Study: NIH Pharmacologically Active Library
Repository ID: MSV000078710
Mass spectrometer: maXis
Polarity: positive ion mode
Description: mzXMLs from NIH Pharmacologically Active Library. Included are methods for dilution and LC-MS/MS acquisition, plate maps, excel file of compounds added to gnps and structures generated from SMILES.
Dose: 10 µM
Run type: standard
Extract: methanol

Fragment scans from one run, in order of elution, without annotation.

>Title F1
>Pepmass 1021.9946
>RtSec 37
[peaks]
101.005	9999
103.058	2632
110.043	1140
171.059	3332
437.907	2192
491.660	438
738.697	3508
820.098	2807
820.726	3244
843.213	789
844.641	4736
848.562	2807
870.544	2456
891.576	2632
936.299	2280
943.983	9735
944.966	2632
945.015	4384
946.008	2192
END

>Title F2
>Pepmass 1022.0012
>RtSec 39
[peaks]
175.028	3979
268.961	2448
344.914	3571
391.833	2041
468.801	2041
619.825	2448
686.043	5712
770.241	2654
865.652	2654
902.508	1837
943.989	9999
944.990	4592
945.967	2959
952.330	1734
1003.975	2754
END

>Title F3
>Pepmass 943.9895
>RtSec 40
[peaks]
285.154	4247
312.962	4933
581.785	3700
591.189	5617
598.768	4384
678.158	3287
680.404	1507
700.713	4247
729.728	3424
730.040	4247
746.959	1782
790.950	2604
801.001	4794
843.698	3424
860.004	4658
928.513	2467
941.745	4110
943.996	9999
END

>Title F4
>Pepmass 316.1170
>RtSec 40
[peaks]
91.051	4296
107.049	4296
107.083	3388
123.079	3967
126.009	4133
129.019	3471
130.065	2893
148.107	2727
154.014	9999
162.975	3388
163.112	2893
183.899	4050
197.075	5288
209.089	4133
231.044	3305
236.941	3388
257.083	2893
258.061	3056
260.057	7768
274.068	4133
300.100	3139
301.909	3388
END

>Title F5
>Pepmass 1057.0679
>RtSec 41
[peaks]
137.072	4536
376.846	2268
408.998	515
494.250	4536
722.669	4226
748.009	4123
856.599	2165
914.935	2578
943.956	4331
944.000	9999
944.987	7734
945.031	3918
980.040	928
1003.824	2474
1021.934	1959
1025.513	1546
1038.936	2783
END

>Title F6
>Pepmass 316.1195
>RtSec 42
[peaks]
91.038	3982
93.070	3894
105.059	4602
115.057	4602
129.086	4514
140.918	3715
141.022	3806
154.021	4689
166.028	4514
167.035	3452
169.063	3274
197.081	7612
205.087	3186
206.864	4602
209.083	3361
219.033	3540
230.926	4868
250.097	3982
260.056	9999
261.060	4868
272.045	4160
288.119	4248
END

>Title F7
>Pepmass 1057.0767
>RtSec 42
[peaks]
136.071	4624
251.942	4194
343.212	3225
377.070	4516
422.799	4624
447.097	2795
525.797	3547
558.762	4624
572.680	4516
664.040	3010
676.935	3547
695.685	968
735.897	2795
765.717	4194
791.117	2043
872.694	2795
904.596	1612
922.699	3010
923.014	1827
943.999	9999
944.973	2151
947.238	4087
END

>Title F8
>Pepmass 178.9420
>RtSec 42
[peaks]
97.956	3889
101.001	9999
113.950	1296
121.098	2221
136.074	2593
152.952	2593
177.141	3610
END

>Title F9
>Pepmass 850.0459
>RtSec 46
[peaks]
135.003	1970
247.072	2627
267.983	2190
295.829	2190
298.908	2700
388.695	2481
409.026	2043
412.762	2553
449.938	2263
535.669	2481
543.970	4816
563.963	2043
564.720	1970
592.390	2846
623.735	2116
634.800	2846
677.966	2481
804.588	2553
807.997	9999
808.058	2920
808.979	5473
809.994	2481
END

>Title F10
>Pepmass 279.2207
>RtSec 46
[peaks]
119.082	5097
134.941	6274
136.901	2744
140.984	3921
149.022	9999
150.925	1177
151.016	1863
151.050	2942
153.129	4707
171.009	3823
184.112	5000
192.011	3235
192.889	1372
196.028	2942
199.929	3725
208.117	2942
231.925	5688
END

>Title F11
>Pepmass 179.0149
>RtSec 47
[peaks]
53.989	4111
98.459	6000
101.000	9999
131.086	5668
END

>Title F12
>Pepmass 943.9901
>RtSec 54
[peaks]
161.014	3047
268.987	3713
331.210	2571
395.486	4665
417.154	4570
461.859	2951
498.489	3332
525.733	2571
545.786	4379
571.000	2475
583.736	3523
613.670	2380
626.692	3999
657.972	2380
666.714	3427
701.678	3903
722.728	3047
728.722	3332
737.161	3427
788.169	5331
845.757	2571
943.999	9999
END

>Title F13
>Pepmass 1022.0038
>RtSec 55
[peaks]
56.899	2230
100.991	1846
520.829	1384
535.793	3537
550.801	3845
560.763	2461
605.400	3537
699.697	2230
730.674	3462
739.508	2153
783.572	3000
792.652	1922
803.820	1999
863.194	2922
943.984	9999
944.459	1999
944.971	1769
944.993	4152
945.976	1846
946.025	1922
962.201	1461
1022.004	2539
END

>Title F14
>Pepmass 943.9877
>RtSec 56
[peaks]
313.204	1422
424.286	1689
445.201	1555
460.815	1244
516.491	1911
530.852	1733
574.081	1555
584.784	1822
598.743	1155
607.670	1644
613.419	1511
616.188	1333
650.664	1244
673.671	1600
677.732	1378
688.396	2221
709.179	1200
736.599	1466
762.768	1111
810.362	1289
901.982	1111
943.988	9999
END

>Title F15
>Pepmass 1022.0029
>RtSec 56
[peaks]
107.969	4484
301.215	3830
397.793	2242
472.173	5048
576.855	2802
605.875	3083
687.024	3364
755.857	2617
842.120	6259
859.765	2990
885.659	2617
895.984	2430
920.844	2055
922.052	1869
941.525	3457
942.802	2336
944.019	9999
944.930	2336
944.985	2898
945.050	2710
945.982	3271
974.582	2898
END

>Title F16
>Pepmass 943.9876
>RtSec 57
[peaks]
135.008	5209
312.356	1875
358.693	4480
443.003	3957
490.896	2187
521.774	2812
566.869	3855
572.775	3542
589.936	2605
592.661	1979
594.082	2187
602.817	3437
607.439	3230
622.761	2500
642.622	2917
676.878	2917
680.663	1979
708.638	2917
901.988	2917
924.181	4792
928.567	2812
943.981	9999
END

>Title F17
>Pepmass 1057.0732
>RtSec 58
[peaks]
108.962	1005
136.075	3916
138.996	2434
139.052	2328
521.860	1852
622.682	2010
679.999	2328
686.674	1904
735.843	2169
755.753	1587
784.263	2169
830.326	1534
867.738	1534
911.806	1482
922.040	2221
943.998	9999
944.134	476
944.942	1640
944.995	2910
945.046	1164
946.693	2116
954.646	476
END

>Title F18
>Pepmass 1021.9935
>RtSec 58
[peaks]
219.212	1999
483.319	2534
528.484	3266
565.950	2199
654.595	666
656.771	1999
747.475	2333
753.692	1866
824.595	1533
838.560	1933
845.751	2467
927.888	1000
943.535	1666
943.983	9999
944.116	1999
944.679	867
944.983	4067
945.340	1267
945.988	1333
946.448	1800
946.993	1600
947.556	533
END

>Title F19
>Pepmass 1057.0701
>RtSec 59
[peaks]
114.103	2946
134.948	3720
136.070	9999
137.069	3642
195.035	3488
406.908	3567
505.893	2403
544.397	2170
706.066	1705
747.900	2015
788.729	1783
806.723	2248
816.516	3567
844.964	2325
944.000	7206
944.123	2946
944.992	3642
945.052	3100
946.956	2170
1021.985	2636
1022.099	2403
1027.579	2712
END

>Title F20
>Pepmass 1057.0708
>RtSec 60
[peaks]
136.070	5375
136.092	1542
563.765	1660
677.951	1225
683.736	1225
728.373	1344
747.573	948
798.367	1501
820.228	1581
829.988	1462
843.998	1067
927.512	1067
928.470	909
943.994	9999
944.993	2292
945.126	632
946.972	1739
949.573	751
976.503	1778
977.922	1225
995.962	948
1039.955	790
END

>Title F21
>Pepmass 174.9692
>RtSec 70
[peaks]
116.968	4018
121.012	2646
138.954	9999
138.969	4018
140.947	4314
143.038	3430
156.962	7255
END

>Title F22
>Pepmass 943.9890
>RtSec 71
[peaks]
227.836	1042
240.068	1042
593.920	521
604.020	1875
632.555	3332
674.886	2917
769.987	4167
770.611	3645
790.004	2187
828.023	4687
869.839	1979
882.778	1562
943.983	9999
END

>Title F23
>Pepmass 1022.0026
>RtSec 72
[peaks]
157.106	2885
258.150	5190
350.776	481
478.004	4519
548.939	3269
565.823	4038
670.374	2693
677.987	2403
820.109	3174
881.654	2693
902.999	4614
923.008	2307
943.157	2403
943.738	3076
943.842	865
943.994	9999
944.995	3076
946.020	4038
1001.933	1634
1003.924	2981
1010.019	2212
END

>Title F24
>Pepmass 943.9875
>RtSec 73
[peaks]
282.987	4814
372.212	2500
493.409	2500
509.463	1111
538.741	3518
565.951	2314
586.615	3147
637.702	2778
677.966	3056
680.788	1944
683.044	2964
686.654	3518
692.508	2221
713.692	1482
738.448	2871
789.995	3518
790.961	1852
820.702	2407
881.991	2500
920.959	2221
941.886	3147
943.979	9999
END

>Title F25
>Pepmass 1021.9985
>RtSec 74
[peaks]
461.341	5000
608.769	1666
752.649	3425
762.021	2500
815.550	1666
817.643	2685
825.144	4536
863.557	3982
863.972	4536
866.625	3425
943.996	9999
944.569	1944
944.979	2500
946.004	2500
946.277	2130
978.937	2037
END

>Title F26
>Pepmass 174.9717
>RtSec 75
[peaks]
130.961	4077
138.952	2307
139.020	3999
156.956	9999
157.960	846
174.974	7538
END

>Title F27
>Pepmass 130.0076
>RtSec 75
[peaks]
116.931	9999
END

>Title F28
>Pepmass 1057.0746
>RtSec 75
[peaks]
114.099	1494
132.902	1494
136.072	6513
139.005	1867
227.047	1909
354.821	2075
360.799	1494
554.962	1535
647.748	1618
652.727	1369
678.940	1411
741.908	1411
778.438	1618
810.872	1577
836.895	1701
859.630	1577
916.615	1369
943.236	1701
943.983	9999
944.999	2863
945.952	1494
1013.856	1369
END

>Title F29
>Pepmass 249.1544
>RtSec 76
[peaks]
102.850	417
103.052	3083
136.070	9999
168.932	4834
170.918	3000
198.954	3000
205.062	3667
207.919	3667
241.955	2834
END

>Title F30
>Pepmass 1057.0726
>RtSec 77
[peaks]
93.020	1561
133.980	1450
134.980	1115
136.071	6284
139.001	1784
139.050	1263
225.935	1672
277.920	1376
338.289	1784
571.790	1263
620.791	1152
745.789	1376
788.170	1152
789.970	1227
813.204	1078
816.795	1078
837.183	1152
902.730	1561
940.579	1525
943.991	9999
944.976	2900
944.987	1636
END
